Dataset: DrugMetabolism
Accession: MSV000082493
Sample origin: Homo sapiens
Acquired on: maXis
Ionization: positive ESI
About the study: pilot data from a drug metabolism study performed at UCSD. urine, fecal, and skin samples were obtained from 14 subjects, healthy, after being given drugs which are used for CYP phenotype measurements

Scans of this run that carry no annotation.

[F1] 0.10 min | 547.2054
233.0355 ; intensité 21
233.0804 ; intensité 165
234.0827 ; intensité 19
286.0712 ; intensité 17
330.8982 ; intensité 16
335.1411 ; intensité 18
337.1047 ; intensité 999
338.1082 ; intensité 280
339.1140 ; intensité 46
340.2508 ; intensité 19
341.0349 ; intensité 18
366.1395 ; intensité 14
394.9058 ; intensité 18
411.9774 ; intensité 12
439.0014 ; intensité 13
448.0569 ; intensité 15
469.4610 ; intensité 15
470.0446 ; intensité 19
474.9647 ; intensité 15
493.9388 ; intensité 21
502.0764 ; intensité 21

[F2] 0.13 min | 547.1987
233.0805 ; intensité 135
234.0804 ; intensité 19
262.8895 ; intensité 19
271.0389 ; intensité 14
321.9355 ; intensité 18
335.9098 ; intensité 13
337.1054 ; intensité 999
337.4160 ; intensité 14
338.1054 ; intensité 205
338.6754 ; intensité 22
339.0799 ; intensité 21
339.1083 ; intensité 44
356.9530 ; intensité 22
413.2690 ; intensité 25
416.9517 ; intensité 17
441.1463 ; intensité 20
472.2451 ; intensité 13
476.9117 ; intensité 14
501.5625 ; intensité 27
502.0584 ; intensité 25
503.1400 ; intensité 14

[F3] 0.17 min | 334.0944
107.0646 ; intensité 28
124.0342 ; intensité 21
130.0835 ; intensité 26
133.0816 ; intensité 22
149.0560 ; intensité 999
150.0631 ; intensité 119
151.0625 ; intensité 45
151.0971 ; intensité 27
201.1063 ; intensité 23
217.1422 ; intensité 20
243.2089 ; intensité 16
248.9243 ; intensité 47
253.9169 ; intensité 18
255.0661 ; intensité 27
268.9578 ; intensité 25
285.0714 ; intensité 24
293.0873 ; intensité 20
307.1156 ; intensité 27
312.9261 ; intensité 26
324.0865 ; intensité 25
331.8750 ; intensité 19
334.0943 ; intensité 249

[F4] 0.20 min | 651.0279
234.9609 ; intensité 138
250.9393 ; intensité 138
258.9289 ; intensité 106
330.9461 ; intensité 93
337.1060 ; intensité 999
338.1097 ; intensité 260
348.9402 ; intensité 138
363.9103 ; intensité 95
364.9156 ; intensité 209
365.9131 ; intensité 95
380.9045 ; intensité 101
404.8676 ; intensité 132
444.8859 ; intensité 98
446.8676 ; intensité 109
452.3784 ; intensité 103
462.9328 ; intensité 98
492.8471 ; intensité 132
530.8597 ; intensité 119
551.6181 ; intensité 95
590.8021 ; intensité 109
607.8090 ; intensité 101
623.0349 ; intensité 95

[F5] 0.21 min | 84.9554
84.0072 ; intensité 45
84.0809 ; intensité 118
84.9554 ; intensité 999

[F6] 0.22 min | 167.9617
84.9557 ; intensité 999
85.9588 ; intensité 28
95.0556 ; intensité 60
102.9661 ; intensité 289
103.9701 ; intensité 47
105.9595 ; intensité 140
120.9781 ; intensité 58
120.9928 ; intensité 32
123.9689 ; intensité 24
125.9829 ; intensité 77
138.9903 ; intensité 192
143.9946 ; intensité 380
145.0368 ; intensité 85
146.0312 ; intensité 23
148.1675 ; intensité 41
149.9557 ; intensité 40
156.0466 ; intensité 29
157.1935 ; intensité 27
162.0053 ; intensité 466
163.0074 ; intensité 99
163.0431 ; intensité 115
167.9627 ; intensité 118

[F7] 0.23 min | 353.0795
80.9416 ; intensité 224
90.9730 ; intensité 220
158.0273 ; intensité 208
158.9589 ; intensité 135
165.9886 ; intensité 174
170.8554 ; intensité 127
177.0063 ; intensité 120
182.0356 ; intensité 131
188.9485 ; intensité 147
203.0505 ; intensité 158
206.9536 ; intensité 181
210.0533 ; intensité 135
216.9247 ; intensité 147
219.0265 ; intensité 486
226.9453 ; intensité 154
230.9376 ; intensité 185
234.9467 ; intensité 185
263.0610 ; intensité 197
264.0812 ; intensité 135
272.0677 ; intensité 999
281.0744 ; intensité 193
294.8616 ; intensité 162

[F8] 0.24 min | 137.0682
78.0049 ; intensité 12
93.0409 ; intensité 20
94.0606 ; intensité 10
95.0705 ; intensité 7
111.0259 ; intensité 10
112.0880 ; intensité 6
121.0363 ; intensité 57
127.9512 ; intensité 5
135.0555 ; intensité 11
137.0682 ; intensité 999

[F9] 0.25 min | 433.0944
90.0503 ; intensité 161
134.9982 ; intensité 28
145.0461 ; intensité 28
185.0420 ; intensité 66
203.0567 ; intensité 62
205.0064 ; intensité 27
246.0567 ; intensité 25
249.0332 ; intensité 40
255.0374 ; intensité 41
264.0791 ; intensité 42
269.9693 ; intensité 28
272.9729 ; intensité 35
279.0434 ; intensité 41
281.0659 ; intensité 41
287.0613 ; intensité 40
301.0598 ; intensité 48
309.0606 ; intensité 39
327.0644 ; intensité 30
353.0896 ; intensité 62
365.1068 ; intensité 999
366.1067 ; intensité 117
367.1113 ; intensité 45

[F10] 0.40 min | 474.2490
86.0930 ; intensité 193
105.0305 ; intensité 29
132.0985 ; intensité 999
133.0996 ; intensité 90
153.0650 ; intensité 17
163.0751 ; intensité 231
164.0740 ; intensité 25
165.0520 ; intensité 32
174.9897 ; intensité 23
183.0787 ; intensité 20
206.0792 ; intensité 19
208.9949 ; intensité 19
220.1137 ; intensité 18
233.0780 ; intensité 17
259.0801 ; intensité 20
260.0338 ; intensité 18
337.0908 ; intensité 34
343.1493 ; intensité 21
344.1458 ; intensité 25
430.5141 ; intensité 21
454.8755 ; intensité 24
456.1833 ; intensité 22

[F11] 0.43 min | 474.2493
85.0241 ; intensité 44
86.0931 ; intensité 152
132.0994 ; intensité 999
133.1031 ; intensité 69
134.0424 ; intensité 17
160.1606 ; intensité 21
163.0731 ; intensité 341
164.0790 ; intensité 39
182.0271 ; intensité 25
182.0806 ; intensité 19
281.0419 ; intensité 36
293.0908 ; intensité 36
296.1108 ; intensité 26
296.9458 ; intensité 26
298.0994 ; intensité 18
298.1228 ; intensité 18
325.2384 ; intensité 23
337.1530 ; intensité 21
343.1527 ; intensité 26
358.1497 ; intensité 19
361.0453 ; intensité 20
365.1336 ; intensité 18

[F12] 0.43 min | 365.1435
110.0744 ; intensité 258
127.0579 ; intensité 319
132.0981 ; intensité 999
133.0897 ; intensité 340
149.0246 ; intensité 247
154.0752 ; intensité 268
156.0815 ; intensité 391
162.1103 ; intensité 299
185.0392 ; intensité 288
192.0693 ; intensité 299
211.0113 ; intensité 258
211.0664 ; intensité 330
219.1302 ; intensité 278
229.0607 ; intensité 340
233.0863 ; intensité 885
240.0140 ; intensité 402
249.1049 ; intensité 288
300.0845 ; intensité 278
322.1703 ; intensité 350
324.1198 ; intensité 258
348.1024 ; intensité 278
349.1857 ; intensité 371

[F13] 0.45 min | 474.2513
86.0925 ; intensité 122
106.0301 ; intensité 26
132.0988 ; intensité 999
133.1049 ; intensité 74
134.1066 ; intensité 35
151.1169 ; intensité 26
162.0622 ; intensité 30
163.0732 ; intensité 228
164.0789 ; intensité 51
171.0591 ; intensité 32
186.0749 ; intensité 26
221.0312 ; intensité 28
227.0890 ; intensité 26
243.1115 ; intensité 31
254.0976 ; intensité 26
260.1252 ; intensité 27
269.0326 ; intensité 27
275.0859 ; intensité 26
310.0614 ; intensité 26
341.0422 ; intensité 27
362.0060 ; intensité 30
365.1441 ; intensité 49

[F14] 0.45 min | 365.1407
115.0325 ; intensité 41
130.0526 ; intensité 24
132.0988 ; intensité 49
175.0728 ; intensité 26
177.0760 ; intensité 31
190.0496 ; intensité 23
201.0441 ; intensité 21
203.0532 ; intensité 29
203.1641 ; intensité 33
205.0393 ; intensité 21
211.0226 ; intensité 35
249.0991 ; intensité 29
255.0431 ; intensité 34
265.0583 ; intensité 22
275.0784 ; intensité 24
285.1093 ; intensité 21
287.0685 ; intensité 24
293.0527 ; intensité 25
299.1354 ; intensité 33
310.9928 ; intensité 29
349.1601 ; intensité 22
365.1363 ; intensité 999

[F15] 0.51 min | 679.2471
153.0497 ; intensité 48
225.0167 ; intensité 50
238.0623 ; intensité 39
244.1061 ; intensité 48
265.0880 ; intensité 51
275.0422 ; intensité 46
329.0357 ; intensité 46
336.1007 ; intensité 55
337.1049 ; intensité 541
338.1078 ; intensité 156
339.9752 ; intensité 72
340.1624 ; intensité 60
348.1075 ; intensité 39
365.1351 ; intensité 999
366.1365 ; intensité 189
367.1429 ; intensité 117
420.0384 ; intensité 45
424.3698 ; intensité 45
438.1591 ; intensité 43
451.1885 ; intensité 43
456.0554 ; intensité 41
482.0340 ; intensité 46

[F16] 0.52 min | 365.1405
85.0197 ; intensité 17
109.0220 ; intensité 13
125.0214 ; intensité 12
138.0539 ; intensité 12
144.0590 ; intensité 14
156.0725 ; intensité 40
172.0574 ; intensité 24
173.1220 ; intensité 15
181.0466 ; intensité 16
182.0642 ; intensité 16
189.0935 ; intensité 14
193.0514 ; intensité 12
212.0363 ; intensité 14
214.0612 ; intensité 13
219.0817 ; intensité 16
238.0857 ; intensité 19
241.1056 ; intensité 13
267.1089 ; intensité 13
271.0005 ; intensité 14
314.1236 ; intensité 12
363.1930 ; intensité 17
365.1364 ; intensité 999

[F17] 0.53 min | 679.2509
163.0497 ; intensité 36
163.0667 ; intensité 31
168.0849 ; intensité 35
184.0582 ; intensité 41
301.0364 ; intensité 48
325.0924 ; intensité 64
330.0981 ; intensité 35
337.1051 ; intensité 689
338.1054 ; intensité 264
339.1126 ; intensité 109
357.0743 ; intensité 38
365.1358 ; intensité 999
366.1396 ; intensité 355
366.2039 ; intensité 35
367.1422 ; intensité 53
378.1321 ; intensité 35
414.1063 ; intensité 33
436.0668 ; intensité 53
455.0124 ; intensité 56
516.0822 ; intensité 40
549.0646 ; intensité 46
562.1484 ; intensité 36

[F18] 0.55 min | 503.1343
149.0582 ; intensité 52
157.0557 ; intensité 58
160.1286 ; intensité 56
163.0701 ; intensité 60
182.0967 ; intensité 69
187.0558 ; intensité 175
206.9581 ; intensité 54
257.0183 ; intensité 56
273.0175 ; intensité 63
273.0665 ; intensité 76
289.0620 ; intensité 69
331.1897 ; intensité 60
341.0895 ; intensité 227
351.1096 ; intensité 58
358.8916 ; intensité 71
370.9895 ; intensité 54
377.0601 ; intensité 54
399.4513 ; intensité 88
465.2341 ; intensité 82
493.1911 ; intensité 63
496.1965 ; intensité 54
503.1345 ; intensité 999

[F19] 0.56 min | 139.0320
85.0648 ; intensité 93
94.0579 ; intensité 55
109.0272 ; intensité 57
111.0765 ; intensité 128
116.0023 ; intensité 79
116.9843 ; intensité 76
121.0385 ; intensité 68
122.0425 ; intensité 52
131.0410 ; intensité 120
139.0343 ; intensité 999

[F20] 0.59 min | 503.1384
128.1044 ; intensité 43
153.0668 ; intensité 41
163.0624 ; intensité 45
166.0840 ; intensité 53
167.0121 ; intensité 52
177.0175 ; intensité 57
178.0250 ; intensité 55
197.0760 ; intensité 67
203.0449 ; intensité 57
228.1507 ; intensité 58
259.0653 ; intensité 48
263.0714 ; intensité 40
273.0384 ; intensité 40
283.0375 ; intensité 41
287.0245 ; intensité 40
321.0361 ; intensité 52
325.0926 ; intensité 60
341.0534 ; intensité 46
341.0826 ; intensité 241
369.1299 ; intensité 43
501.1732 ; intensité 69
503.1371 ; intensité 999

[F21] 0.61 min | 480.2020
120.0758 ; intensité 172
121.0823 ; intensité 21
145.0705 ; intensité 28
154.0152 ; intensité 33
166.0540 ; intensité 33
166.0848 ; intensité 999
167.0858 ; intensité 208
173.1093 ; intensité 25
179.0765 ; intensité 23
223.0718 ; intensité 29
228.0771 ; intensité 22
253.0773 ; intensité 22
285.0034 ; intensité 22
285.0718 ; intensité 28
310.9397 ; intensité 23
337.1033 ; intensité 100
365.0321 ; intensité 29
387.0936 ; intensité 25
388.0664 ; intensité 25
408.0616 ; intensité 29
424.0358 ; intensité 23
432.0823 ; intensité 23

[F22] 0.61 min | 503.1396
98.1057 ; intensité 67
163.0538 ; intensité 53
166.0864 ; intensité 76
167.0880 ; intensité 40
261.1063 ; intensité 46
262.9400 ; intensité 38
274.0968 ; intensité 40
288.9516 ; intensité 40
319.1430 ; intensité 48
325.0765 ; intensité 65
328.0934 ; intensité 46
331.0264 ; intensité 40
335.0646 ; intensité 43
337.1115 ; intensité 64
340.0734 ; intensité 50
341.0864 ; intensité 250
342.1170 ; intensité 50
352.1396 ; intensité 40
399.0280 ; intensité 41
441.0568 ; intensité 40
501.1206 ; intensité 45
503.1368 ; intensité 999

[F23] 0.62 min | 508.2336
120.0779 ; intensité 258
131.0506 ; intensité 39
145.0479 ; intensité 26
149.0576 ; intensité 56
163.0743 ; intensité 170
166.0845 ; intensité 999
167.0870 ; intensité 122
231.0460 ; intensité 25
233.0663 ; intensité 30
235.0891 ; intensité 36
242.0236 ; intensité 26
247.1292 ; intensité 25
262.1070 ; intensité 25
266.0741 ; intensité 34
324.0685 ; intensité 30
331.1085 ; intensité 25
337.1081 ; intensité 253
338.1143 ; intensité 63
365.1284 ; intensité 28
410.9710 ; intensité 28
438.4577 ; intensité 27
505.1521 ; intensité 31

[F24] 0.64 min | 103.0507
102.0443 ; intensité 47
103.0503 ; intensité 999

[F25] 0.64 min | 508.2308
120.0764 ; intensité 147
121.0803 ; intensité 52
149.0577 ; intensité 87
163.0726 ; intensité 119
166.0857 ; intensité 999
167.0896 ; intensité 199
174.1111 ; intensité 32
181.0752 ; intensité 45
211.0517 ; intensité 32
255.0050 ; intensité 38
268.0034 ; intensité 33
317.1288 ; intensité 32
319.1215 ; intensité 44
337.1058 ; intensité 177
338.1043 ; intensité 55
345.0462 ; intensité 49
364.0645 ; intensité 32
375.0787 ; intensité 29
380.9772 ; intensité 31
407.0895 ; intensité 42
505.1416 ; intensité 73
506.3189 ; intensité 45

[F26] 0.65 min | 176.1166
84.0735 ; intensité 46
87.0485 ; intensité 73
95.0576 ; intensité 89
97.0611 ; intensité 54
106.9880 ; intensité 65
116.0638 ; intensité 54
129.1049 ; intensité 65
131.0033 ; intensité 54
132.0804 ; intensité 48
141.0914 ; intensité 54
143.0806 ; intensité 57
155.0368 ; intensité 75
157.0496 ; intensité 46
157.0787 ; intensité 143
158.0981 ; intensité 57
159.0728 ; intensité 129
165.9941 ; intensité 54
176.1173 ; intensité 999

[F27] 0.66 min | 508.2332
91.0365 ; intensité 32
120.0792 ; intensité 175
150.0571 ; intensité 29
163.0715 ; intensité 143
166.0842 ; intensité 999
167.0901 ; intensité 163
181.0478 ; intensité 29
192.0377 ; intensité 36
195.1105 ; intensité 34
220.0950 ; intensité 30
230.9705 ; intensité 33
232.9877 ; intensité 33
246.0389 ; intensité 30
263.1116 ; intensité 73
271.1028 ; intensité 34
285.9635 ; intensité 39
303.0717 ; intensité 30
322.9558 ; intensité 52
325.0736 ; intensité 33
337.1041 ; intensité 205
409.0579 ; intensité 34
427.0823 ; intensité 49

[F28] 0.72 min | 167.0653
105.0281 ; intensité 12
120.0777 ; intensité 999
121.0601 ; intensité 11
121.0802 ; intensité 104
131.0473 ; intensité 31
149.0153 ; intensité 10
149.0576 ; intensité 22
167.0656 ; intensité 57

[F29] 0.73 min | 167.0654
81.0252 ; intensité 22
84.9570 ; intensité 15
103.0508 ; intensité 22
107.0513 ; intensité 31
110.0687 ; intensité 19
115.9941 ; intensité 22
116.9818 ; intensité 15
120.0774 ; intensité 999
121.0808 ; intensité 144
131.0477 ; intensité 42
132.0387 ; intensité 34
139.0477 ; intensité 19
141.0145 ; intensité 21
148.0568 ; intensité 20
149.0580 ; intensité 60
150.9404 ; intensité 23
151.0978 ; intensité 15
163.0259 ; intensité 16
167.0655 ; intensité 317

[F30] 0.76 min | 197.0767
79.0443 ; intensité 88
105.0292 ; intensité 75
109.0232 ; intensité 62
115.0271 ; intensité 94
125.0119 ; intensité 91
129.1053 ; intensité 78
135.0267 ; intensité 58
135.0762 ; intensité 81
137.0706 ; intensité 68
141.1734 ; intensité 91
151.0380 ; intensité 88
154.0819 ; intensité 84
154.9867 ; intensité 81
165.0400 ; intensité 71
173.0112 ; intensité 84
178.0763 ; intensité 101
183.1667 ; intensité 91
189.9646 ; intensité 120
190.9620 ; intensité 188
192.0427 ; intensité 91
195.0510 ; intensité 88
197.0775 ; intensité 999

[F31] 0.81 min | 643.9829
143.0283 ; intensité 200
149.0588 ; intensité 999
261.0982 ; intensité 233
278.1163 ; intensité 200
289.0834 ; intensité 233
302.0984 ; intensité 266
303.1032 ; intensité 289
315.1329 ; intensité 522
327.1053 ; intensité 333
327.9565 ; intensité 266
383.0203 ; intensité 366
391.0783 ; intensité 222
409.2308 ; intensité 211
416.9101 ; intensité 255
419.8918 ; intensité 200
437.0196 ; intensité 222
479.2101 ; intensité 300
503.0736 ; intensité 211
521.1418 ; intensité 255
530.2460 ; intensité 411
588.1978 ; intensité 255
601.6084 ; intensité 211

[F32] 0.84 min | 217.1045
97.0288 ; intensité 81
104.0386 ; intensité 59
105.0284 ; intensité 138
116.0642 ; intensité 78
127.0701 ; intensité 81
131.0302 ; intensité 73
133.0215 ; intensité 81
137.0245 ; intensité 54
153.0513 ; intensité 57
154.9165 ; intensité 54
181.0966 ; intensité 65
195.0465 ; intensité 78
197.0048 ; intensité 49
197.1008 ; intensité 62
198.9587 ; intensité 57
209.0699 ; intensité 43
215.0211 ; intensité 49
215.1369 ; intensité 108
217.1029 ; intensité 999

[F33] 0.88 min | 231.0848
94.0614 ; intensité 215
95.0547 ; intensité 215
102.0515 ; intensité 215
105.0322 ; intensité 362
167.0934 ; intensité 164
209.0894 ; intensité 215
209.9471 ; intensité 224
216.0266 ; intensité 181
218.0816 ; intensité 258
231.0856 ; intensité 999

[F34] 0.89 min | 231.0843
96.0854 ; intensité 88
97.0226 ; intensité 95
103.0012 ; intensité 91
105.0211 ; intensité 118
106.0311 ; intensité 95
130.0590 ; intensité 95
149.9833 ; intensité 118
152.0772 ; intensité 98
161.0104 ; intensité 118
171.0777 ; intensité 64
173.0891 ; intensité 67
184.0606 ; intensité 61
184.9977 ; intensité 78
188.1127 ; intensité 108
191.0875 ; intensité 91
197.0431 ; intensité 74
203.0756 ; intensité 88
221.0687 ; intensité 192
229.1530 ; intensité 95
231.0820 ; intensité 999

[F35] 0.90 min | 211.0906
84.0781 ; intensité 60
84.9561 ; intensité 43
105.0275 ; intensité 301
123.0413 ; intensité 56
139.0494 ; intensité 37
147.9701 ; intensité 72
149.0571 ; intensité 999
150.0604 ; intensité 47
166.0828 ; intensité 51
170.0264 ; intensité 45
172.0746 ; intensité 64
173.0076 ; intensité 37
177.1137 ; intensité 41
183.1488 ; intensité 35
192.0989 ; intensité 37
195.1221 ; intensité 113
196.1315 ; intensité 37
201.9213 ; intensité 52
211.0925 ; intensité 60

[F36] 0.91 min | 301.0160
81.0670 ; intensité 68
110.0656 ; intensité 55
112.1081 ; intensité 55
149.0538 ; intensité 68
151.0363 ; intensité 53
157.0768 ; intensité 58
179.8500 ; intensité 58
184.1486 ; intensité 70
185.0791 ; intensité 162
186.0872 ; intensité 169
205.0352 ; intensité 58
208.9910 ; intensité 58
219.0496 ; intensité 77
221.0573 ; intensité 999
223.0583 ; intensité 232
224.0238 ; intensité 55
224.0719 ; intensité 65
249.1725 ; intensité 65
265.0962 ; intensité 55
265.1800 ; intensité 104
267.1722 ; intensité 80
273.0313 ; intensité 82

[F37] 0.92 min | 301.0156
107.0555 ; intensité 45
115.0185 ; intensité 25
157.0500 ; intensité 36
157.0810 ; intensité 57
158.0836 ; intensité 26
169.0555 ; intensité 41
185.0807 ; intensité 40
186.0902 ; intensité 132
187.0942 ; intensité 33
204.0274 ; intensité 61
221.0572 ; intensité 999
222.0618 ; intensité 121
223.0590 ; intensité 142
223.1213 ; intensité 32
255.0877 ; intensité 32
279.1161 ; intensité 42
291.1269 ; intensité 30
297.1072 ; intensité 31
299.0682 ; intensité 28
299.1443 ; intensité 34
299.1764 ; intensité 33
301.0138 ; intensité 162

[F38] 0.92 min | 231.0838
99.0757 ; intensité 102
105.0316 ; intensité 165
120.9616 ; intensité 107
125.0993 ; intensité 107
126.0411 ; intensité 136
127.0336 ; intensité 92
131.9695 ; intensité 112
132.0251 ; intensité 121
132.0974 ; intensité 92
136.0645 ; intensité 126
157.0479 ; intensité 141
169.0960 ; intensité 102
177.9717 ; intensité 116
188.1171 ; intensité 238
207.0647 ; intensité 102
208.9752 ; intensité 107
209.0753 ; intensité 121
214.0969 ; intensité 92
215.0195 ; intensité 475
215.0876 ; intensité 150
224.9702 ; intensité 126
231.0869 ; intensité 999

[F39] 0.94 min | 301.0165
86.0932 ; intensité 21
89.0553 ; intensité 28
105.0300 ; intensité 29
107.0540 ; intensité 23
142.9424 ; intensité 26
151.0341 ; intensité 21
152.0846 ; intensité 26
157.0837 ; intensité 39
158.9959 ; intensité 22
185.0811 ; intensité 155
186.0524 ; intensité 29
186.0872 ; intensité 142
187.0904 ; intensité 25
204.0299 ; intensité 77
221.0575 ; intensité 999
222.0580 ; intensité 190
223.0576 ; intensité 156
233.0628 ; intensité 23
265.0683 ; intensité 21
284.1048 ; intensité 27
285.0689 ; intensité 21
301.0189 ; intensité 131

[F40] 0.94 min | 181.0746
105.0296 ; intensité 76
123.0442 ; intensité 79
134.0576 ; intensité 108
151.0544 ; intensité 76
156.0595 ; intensité 63
156.8992 ; intensité 270
159.9719 ; intensité 70
173.0291 ; intensité 54
177.9769 ; intensité 70
179.0790 ; intensité 92
181.0726 ; intensité 999

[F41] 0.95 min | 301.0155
125.0945 ; intensité 20
134.0735 ; intensité 24
185.0827 ; intensité 44
186.0565 ; intensité 20
186.0868 ; intensité 174
204.0301 ; intensité 31
219.0396 ; intensité 35
220.9976 ; intensité 24
221.0570 ; intensité 999
222.0592 ; intensité 112
223.0523 ; intensité 126
224.0531 ; intensité 24
239.0884 ; intensité 18
250.1045 ; intensité 22
264.9021 ; intensité 23
273.9696 ; intensité 24
280.9576 ; intensité 22
282.1548 ; intensité 19
283.0631 ; intensité 19
299.1154 ; intensité 35
299.1830 ; intensité 32
301.0126 ; intensité 106

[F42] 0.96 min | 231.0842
89.0175 ; intensité 275
105.0313 ; intensité 112
144.0899 ; intensité 106
163.0589 ; intensité 119
164.9994 ; intensité 112
186.1131 ; intensité 169
188.1176 ; intensité 493
200.0426 ; intensité 200
203.0477 ; intensité 100
209.0661 ; intensité 112
211.1021 ; intensité 144
212.1076 ; intensité 156
215.0903 ; intensité 187
222.0582 ; intensité 137
231.0869 ; intensité 999

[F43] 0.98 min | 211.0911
97.9872 ; intensité 45
105.0304 ; intensité 47
105.0865 ; intensité 67
106.0346 ; intensité 36
111.0921 ; intensité 28
113.0993 ; intensité 41
124.0489 ; intensité 44
149.0578 ; intensité 999
150.0631 ; intensité 81
153.0584 ; intensité 32
155.1043 ; intensité 49
158.9697 ; intensité 31
160.0586 ; intensité 54
177.1084 ; intensité 29
182.9682 ; intensité 29
187.0281 ; intensité 48
189.0076 ; intensité 48
194.0336 ; intensité 38
195.1245 ; intensité 96
196.1253 ; intensité 31
200.9952 ; intensité 38
211.0929 ; intensité 233

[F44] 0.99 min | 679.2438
85.0242 ; intensité 44
166.0782 ; intensité 28
197.0966 ; intensité 45
337.0376 ; intensité 37
337.1094 ; intensité 565
338.1105 ; intensité 134
365.1373 ; intensité 999
365.7479 ; intensité 28
366.1383 ; intensité 232
399.0274 ; intensité 25
402.9707 ; intensité 28
433.9811 ; intensité 24
446.0802 ; intensité 28
462.7971 ; intensité 24
480.9235 ; intensité 31
486.9898 ; intensité 25
518.1526 ; intensité 25
525.1035 ; intensité 29
564.2799 ; intensité 28
585.1152 ; intensité 28
600.4622 ; intensité 30
613.1842 ; intensité 42

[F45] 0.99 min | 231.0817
99.0745 ; intensité 66
105.0375 ; intensité 94
135.0356 ; intensité 108
153.0856 ; intensité 77
154.0739 ; intensité 98
157.0257 ; intensité 70
158.9604 ; intensité 56
171.1094 ; intensité 136
185.0810 ; intensité 84
186.1185 ; intensité 63
188.1152 ; intensité 178
209.0663 ; intensité 119
213.0461 ; intensité 98
214.2202 ; intensité 101
215.0183 ; intensité 63
215.0855 ; intensité 70
216.0956 ; intensité 70
218.0679 ; intensité 105
221.0588 ; intensité 241
223.0895 ; intensité 80
231.0836 ; intensité 999

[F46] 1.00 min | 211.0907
97.0669 ; intensité 60
105.0338 ; intensité 135
113.9580 ; intensité 45
119.0843 ; intensité 47
121.0405 ; intensité 47
132.0778 ; intensité 49
143.0885 ; intensité 49
148.0626 ; intensité 84
148.9335 ; intensité 43
149.0570 ; intensité 999
149.0882 ; intensité 82
150.0612 ; intensité 92
183.1331 ; intensité 49
194.1151 ; intensité 52
195.1249 ; intensité 183
205.0350 ; intensité 97
211.0905 ; intensité 425

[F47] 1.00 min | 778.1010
157.0830 ; intensité 999
157.1125 ; intensité 126
158.0838 ; intensité 187
221.0544 ; intensité 84
337.1197 ; intensité 75
395.0579 ; intensité 72
421.0270 ; intensité 63
434.8744 ; intensité 69
447.9664 ; intensité 75
493.9026 ; intensité 66
496.8904 ; intensité 60
526.8644 ; intensité 51
568.9150 ; intensité 51
589.0081 ; intensité 63
636.0233 ; intensité 54
641.0018 ; intensité 60
643.0939 ; intensité 51
644.0081 ; intensité 93
644.0517 ; intensité 66
645.0074 ; intensité 63
702.9410 ; intensité 51
728.9633 ; intensité 69

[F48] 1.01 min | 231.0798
85.0620 ; intensité 103
94.0562 ; intensité 108
105.0258 ; intensité 99
124.1044 ; intensité 82
125.0197 ; intensité 99
155.1055 ; intensité 86
167.0423 ; intensité 125
172.0582 ; intensité 82
173.0372 ; intensité 90
188.1169 ; intensité 77
205.9123 ; intensité 86
207.0401 ; intensité 77
207.0587 ; intensité 121
215.0202 ; intensité 159
215.0809 ; intensité 112
218.0661 ; intensité 125
218.0998 ; intensité 73
223.0276 ; intensité 125
225.0031 ; intensité 95
231.0837 ; intensité 999

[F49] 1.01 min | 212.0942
89.0469 ; intensité 40
105.0292 ; intensité 384
106.0336 ; intensité 35
107.0666 ; intensité 44
125.1014 ; intensité 26
137.0577 ; intensité 81
138.0288 ; intensité 46
149.0121 ; intensité 27
149.0580 ; intensité 999
150.0564 ; intensité 107
150.0847 ; intensité 52
162.0006 ; intensité 53
165.0236 ; intensité 40
165.1002 ; intensité 32
166.9971 ; intensité 61
175.1441 ; intensité 32
190.9886 ; intensité 41
193.0395 ; intensité 37
195.1208 ; intensité 85
196.1270 ; intensité 52
196.9410 ; intensité 27
206.0266 ; intensité 29

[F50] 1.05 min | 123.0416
93.0153 ; intensité 999

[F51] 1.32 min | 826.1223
188.0672 ; intensité 168
205.0985 ; intensité 250
206.0990 ; intensité 40
207.0993 ; intensité 28
352.9545 ; intensité 25
393.9681 ; intensité 34
424.8510 ; intensité 25
440.0090 ; intensité 23
452.9442 ; intensité 22
453.9483 ; intensité 38
454.4831 ; intensité 28
477.9872 ; intensité 29
540.0000 ; intensité 72
596.1844 ; intensité 27
622.0286 ; intensité 999
622.1319 ; intensité 42
623.0279 ; intensité 135
624.0273 ; intensité 53
644.0068 ; intensité 28
724.1628 ; intensité 28
731.2096 ; intensité 25
812.0507 ; intensité 24

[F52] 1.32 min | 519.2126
127.0349 ; intensité 37
159.0913 ; intensité 54
164.8990 ; intensité 33
188.0695 ; intensité 761
190.1663 ; intensité 41
205.0705 ; intensité 80
205.0957 ; intensité 999
206.1033 ; intensité 97
207.1096 ; intensité 52
207.1324 ; intensité 43
245.1136 ; intensité 52
261.0811 ; intensité 48
286.0461 ; intensité 37
307.1787 ; intensité 41
314.1216 ; intensité 35
326.9877 ; intensité 35
337.1059 ; intensité 136
339.0902 ; intensité 33
365.1346 ; intensité 37
379.0223 ; intensité 52
421.1972 ; intensité 37
463.0754 ; intensité 35

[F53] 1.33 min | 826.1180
188.0697 ; intensité 119
189.0677 ; intensité 16
204.0616 ; intensité 17
205.0951 ; intensité 352
205.1381 ; intensité 18
206.0992 ; intensité 16
206.8344 ; intensité 16
227.0736 ; intensité 15
371.1048 ; intensité 15
477.0047 ; intensité 15
478.9849 ; intensité 20
515.1016 ; intensité 16
521.1722 ; intensité 16
541.0054 ; intensité 17
605.0229 ; intensité 21
622.0267 ; intensité 999
622.0925 ; intensité 38
623.0343 ; intensité 152
623.1067 ; intensité 18
624.0214 ; intensité 29
644.0029 ; intensité 17
714.1719 ; intensité 20

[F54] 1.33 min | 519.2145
144.0772 ; intensité 39
146.0566 ; intensité 132
160.0949 ; intensité 43
188.0676 ; intensité 637
189.0762 ; intensité 92
205.0966 ; intensité 999
206.1002 ; intensité 51
207.0706 ; intensité 57
208.1113 ; intensité 55
212.0977 ; intensité 49
228.0685 ; intensité 59
271.0332 ; intensité 43
282.0328 ; intensité 39
334.6974 ; intensité 53
337.1053 ; intensité 309
338.1147 ; intensité 85
351.0348 ; intensité 39
357.1675 ; intensité 67
359.0445 ; intensité 45
366.9979 ; intensité 39
417.5030 ; intensité 67
419.0627 ; intensité 45

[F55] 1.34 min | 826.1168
188.0703 ; intensité 93
205.0955 ; intensité 241
206.1018 ; intensité 42
209.0730 ; intensité 30
274.9149 ; intensité 12
398.8079 ; intensité 12
413.9819 ; intensité 13
454.9342 ; intensité 13
499.5282 ; intensité 12
516.5380 ; intensité 14
552.8004 ; intensité 14
561.8792 ; intensité 13
618.1042 ; intensité 18
621.9551 ; intensité 18
622.0283 ; intensité 999
623.0329 ; intensité 160
624.0228 ; intensité 42
624.8516 ; intensité 13
637.4955 ; intensité 16
644.0278 ; intensité 21
697.9215 ; intensité 14
784.5352 ; intensité 15

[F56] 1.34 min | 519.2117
130.0632 ; intensité 41
146.0547 ; intensité 95
149.0580 ; intensité 45
159.0878 ; intensité 45
188.0710 ; intensité 823
189.0703 ; intensité 43
193.0898 ; intensité 41
205.0963 ; intensité 999
206.0966 ; intensité 164
221.0341 ; intensité 37
222.0708 ; intensité 58
233.0779 ; intensité 52
303.0832 ; intensité 35
305.0213 ; intensité 62
307.1543 ; intensité 41
337.1031 ; intensité 263
368.9008 ; intensité 54
373.0525 ; intensité 35
375.0287 ; intensité 62
393.0406 ; intensité 56
415.0236 ; intensité 47
470.5361 ; intensité 49

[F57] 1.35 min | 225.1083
98.0575 ; intensité 84
121.0275 ; intensité 52
121.0891 ; intensité 58
160.9639 ; intensité 52
165.0551 ; intensité 68
166.0891 ; intensité 89
167.0713 ; intensité 94
167.0944 ; intensité 76
168.0890 ; intensité 55
185.9776 ; intensité 55
203.8839 ; intensité 89
206.1140 ; intensité 66
207.1369 ; intensité 68
209.0035 ; intensité 126
209.1136 ; intensité 68
209.1365 ; intensité 66
209.2628 ; intensité 58
210.0731 ; intensité 71
217.0770 ; intensité 66
219.0250 ; intensité 58
221.0490 ; intensité 73
225.1091 ; intensité 999

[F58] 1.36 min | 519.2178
111.0668 ; intensité 35
146.0568 ; intensité 50
163.0363 ; intensité 29
169.0589 ; intensité 36
188.0690 ; intensité 555
189.0790 ; intensité 59
205.0968 ; intensité 999
206.0985 ; intensité 183
243.0278 ; intensité 35
272.9942 ; intensité 40
281.1286 ; intensité 29
304.0048 ; intensité 38
336.0899 ; intensité 47
336.9931 ; intensité 46
337.1111 ; intensité 55
365.1380 ; intensité 40
373.1128 ; intensité 32
385.0517 ; intensité 31
419.7874 ; intensité 37
438.0429 ; intensité 36
445.1205 ; intensité 32
451.5327 ; intensité 33

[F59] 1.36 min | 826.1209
168.0389 ; intensité 16
188.0702 ; intensité 238
188.0950 ; intensité 38
189.0706 ; intensité 15
205.0953 ; intensité 322
206.0970 ; intensité 50
234.0740 ; intensité 13
318.8461 ; intensité 14
347.1312 ; intensité 18
398.8073 ; intensité 16
410.9595 ; intensité 15
475.9948 ; intensité 19
540.0461 ; intensité 21
563.0226 ; intensité 14
590.0571 ; intensité 16
596.4897 ; intensité 15
621.0507 ; intensité 15
622.0297 ; intensité 999
623.0340 ; intensité 149
624.0381 ; intensité 32
673.9681 ; intensité 14
686.9625 ; intensité 15

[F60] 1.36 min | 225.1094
105.0297 ; intensité 87
114.0356 ; intensité 90
120.0830 ; intensité 73
127.1076 ; intensité 67
128.9483 ; intensité 67
136.9346 ; intensité 50
153.0549 ; intensité 186
161.9946 ; intensité 52
165.1397 ; intensité 79
166.0840 ; intensité 64
167.0858 ; intensité 76
168.0893 ; intensité 82
170.9745 ; intensité 47
172.9509 ; intensité 47
176.8930 ; intensité 67
179.0893 ; intensité 67
184.9654 ; intensité 73
187.0294 ; intensité 55
200.9599 ; intensité 70
209.1640 ; intensité 79
213.0359 ; intensité 76
225.1091 ; intensité 999
